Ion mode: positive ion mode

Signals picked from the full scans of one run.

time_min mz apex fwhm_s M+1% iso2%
16.08 811.435 9.0e1 3 47 -
16.13 564.510 8.1e1 50 - -
16.14 594.555 8.4e1 13 - -
16.18 336.308 9.3e2 4 - -
16.18 337.316 2.6e2 4 27 -
16.18 319.286 2.3e2 3 - -
16.19 580.538 9.3e1 22 - -
16.22 578.526 9.4e1 17 49 -
16.22 566.532 8.7e1 4 - -
16.24 592.546 8.7e1 9 - -
16.25 604.540 8.3e1 9 - -
16.29 336.315 8.5e1 6 - -
16.30 606.552 9.4e1 27 - -
16.30 607.255 9.2e1 3 - -
16.33 580.539 8.9e1 8 - -
16.33 608.563 8.3e1 6 - -
16.33 592.531 8.2e1 5 61 -
16.39 592.537 8.0e1 21 - -
16.40 594.555 8.7e1 17 - -
16.43 608.565 7.9e1 8 - -
16.44 610.141 4.1e2 10 62 46
16.44 624.157 9.3e1 7 - -
16.45 101.076 1.6e2 66 - -
16.45 749.484 8.9e1 4 - -
16.45 580.538 8.5e1 15 - -
16.49 813.444 1.3e2 5 - -
16.52 324.310 1.3e2 5 - -
16.65 803.481 3.6e2 3 45 -
16.65 149.024 1.7e2 3 - -
16.66 391.264 5.4e2 4 27 -
16.67 413.242 1.2e3 4 34 8
16.68 393.276 3.2e2 4 - -
16.74 608.566 8.2e1 12 - -
16.79 541.085 9.2e2 6 54 41
16.79 536.127 1.9e3 6 54 43
16.79 540.129 1.5e2 3 - -
16.79 519.109 9.8e1 7 - -
16.79 551.155 7.9e1 5 - -
16.82 540.123 1.1e2 3 - -
16.85 592.530 7.9e1 4 - -
